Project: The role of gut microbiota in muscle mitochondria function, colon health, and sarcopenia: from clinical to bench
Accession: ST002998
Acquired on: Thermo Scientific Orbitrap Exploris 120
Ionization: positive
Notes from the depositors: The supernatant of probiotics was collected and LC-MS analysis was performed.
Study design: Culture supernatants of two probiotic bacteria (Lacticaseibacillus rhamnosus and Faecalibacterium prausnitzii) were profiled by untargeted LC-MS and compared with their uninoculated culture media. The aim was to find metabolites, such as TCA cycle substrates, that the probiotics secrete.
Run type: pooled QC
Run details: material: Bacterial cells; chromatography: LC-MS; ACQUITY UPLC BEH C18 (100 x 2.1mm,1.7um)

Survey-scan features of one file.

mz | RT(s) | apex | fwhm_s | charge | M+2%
674.4 | 171 | 6.2e7 | 5 | 1 | 7
242.2 | 171 | 2.1e7 | 3 | 1 | -
72.5 | 171 | 9.8e6 | 3 | - | -
690.4 | 171 | 9.0e6 | 5 | 1 | 16
266.1 | 171 | 8.8e6 | 3 | 1 | -
150.1 | 172 | 1.1e8 | 3 | 1 | 4
189.1 | 172 | 3.8e7 | 6 | 1 | -
133.0 | 172 | 1.9e7 | 4 | - | -
805.4 | 172 | 1.9e7 | 3 | 1 | 15
241.2 | 172 | 1.1e7 | 3 | - | -
138.1 | 174 | 1.6e7 | 3 | 1 | -
304.2 | 174 | 7.6e6 | 3 | - | -
1100.6 | 175 | 2.7e7 | 3 | 1 | 24
175.1 | 175 | 2.1e7 | 3 | 1 | -
576.3 | 175 | 1.9e7 | 5 | 1 | 6
242.2 | 175 | 1.9e7 | 3 | - | -
1122.6 | 175 | 7.4e6 | 3 | 1 | 24
215.1 | 176 | 1.5e8 | 3 | 1 | -
470.3 | 176 | 2.2e7 | 5 | 1 | -
260.2 | 177 | 2.9e8 | 3 | 1 | 1
205.1 | 177 | 6.2e7 | 4 | 1 | -
212.1 | 177 | 2.9e7 | 3 | 1 | -
282.1 | 177 | 9.8e6 | 3 | - | -
380.2 | 177 | 9.1e6 | 3 | - | -
246.1 | 178 | 1.1e8 | 2 | - | -
256.2 | 178 | 2.8e7 | 3 | 1 | -
376.2 | 179 | 1.2e7 | 3 | - | -
286.2 | 179 | 7.3e6 | 9 | - | -
366.2 | 180 | 3.5e8 | 3 | 1 | 2
246.1 | 180 | 1.1e8 | 3 | 1 | 1
276.2 | 180 | 1.4e7 | 3 | 1 | 27
118.1 | 181 | 2.3e8 | 3 | 1 | -
269.2 | 181 | 2.0e8 | 3 | 1 | 1
72.1 | 181 | 1.0e8 | 3 | 1 | 1
254.2 | 181 | 8.0e7 | 2 | - | -
316.2 | 181 | 9.9e6 | 4 | 1 | -
300.1 | 181 | 7.4e6 | 3 | 1 | -
328.1 | 182 | 1.6e7 | 3 | 1 | -
706.3 | 182 | 1.3e7 | 3 | 1 | 12
182.1 | 182 | 1.2e8 | 3 | 1 | -
165.1 | 182 | 3.0e7 | 3 | - | -
136.1 | 182 | 8.3e6 | 3 | - | -
254.2 | 183 | 4.9e8 | 3 | 1 | -
234.9 | 186 | 5.9e7 | 4 | 1 | 22
136.9 | 186 | 5.7e7 | 5 | 1 | 14
724.8 | 186 | 1.1e7 | 3 | 1 | -
332.9 | 187 | 8.7e7 | 3 | 1 | 29
192.0 | 187 | 4.1e7 | 3 | 1 | 15
528.8 | 187 | 3.3e7 | 3 | 1 | -
626.8 | 187 | 3.0e7 | 3 | 1 | -
430.9 | 187 | 1.9e7 | 3 | 1 | -
116.1 | 187 | 1.8e7 | 4 | 1 | -
387.9 | 187 | 1.6e7 | 3 | 1 | 28
628.8 | 187 | 1.6e7 | 3 | 1 | 22
530.8 | 187 | 1.4e7 | 3 | 1 | 18
681.9 | 187 | 1.2e7 | 3 | 1 | -
583.9 | 187 | 1.2e7 | 3 | 1 | -
485.9 | 187 | 8.1e6 | 3 | 1 | -
176.9 | 188 | 1.2e7 | 5 | - | -
196.0 | 190 | 8.2e6 | 3 | 1 | -
158.1 | 190 | 1.1e7 | 4 | 1 | -
674.3 | 192 | 2.5e7 | 3 | 1 | 9
712.3 | 192 | 2.1e7 | 3 | 1 | 13
508.2 | 192 | 1.6e7 | 3 | 1 | 5
254.2 | 194 | 8.9e7 | 5 | 1 | 1
758.4 | 196 | 7.5e7 | 3 | 1 | 11
796.4 | 196 | 5.2e7 | 3 | 1 | 17
555.2 | 196 | 8.8e6 | 3 | 1 | 7
444.2 | 196 | 8.0e6 | 5 | 1 | 3
491.2 | 197 | 1.5e7 | 3 | 1 | 6
217.1 | 197 | 1.1e7 | 4 | 1 | -
1025.6 | 197 | 7.5e6 | 4 | 1 | 18
226.2 | 200 | 5.7e7 | 5 | 1 | -
258.1 | 200 | 1.6e7 | 3 | 1 | 4
397.2 | 200 | 1.6e7 | 3 | 1 | -
267.1 | 200 | 1.4e7 | 3 | 1 | -
187.1 | 201 | 3.8e7 | 3 | 1 | 3
730.4 | 202 | 2.5e7 | 3 | 1 | 11
288.2 | 202 | 2.0e7 | 4 | 1 | -
475.2 | 202 | 8.4e6 | 5 | 1 | 3
187.0 | 205 | 7.6e7 | 3 | - | -
134.0 | 206 | 4.6e7 | 3 | - | -
327.1 | 206 | 9.9e6 | 3 | - | -
216.0 | 206 | 9.7e6 | 3 | - | -
90.1 | 206 | 8.2e6 | 3 | - | -
269.0 | 206 | 3.2e8 | 3 | 1 | 1
298.0 | 206 | 5.7e7 | 3 | 1 | -
462.0 | 206 | 2.9e7 | 3 | 1 | -
544.0 | 206 | 2.8e7 | 3 | 1 | 3
626.0 | 206 | 2.2e7 | 3 | 1 | 4
380.0 | 206 | 1.7e7 | 3 | 1 | -
708.0 | 206 | 1.6e7 | 3 | 1 | 5
568.0 | 206 | 1.2e7 | 3 | 1 | -
790.0 | 206 | 1.1e7 | 3 | 1 | -
650.0 | 206 | 1.0e7 | 3 | 1 | -
732.0 | 206 | 8.6e6 | 3 | 1 | -
872.0 | 206 | 7.3e6 | 3 | 1 | -
105.0 | 207 | 1.1e8 | 6 | 1 | -
433.0 | 207 | 1.1e8 | 4 | 1 | 3
515.0 | 207 | 8.8e7 | 4 | 1 | 3
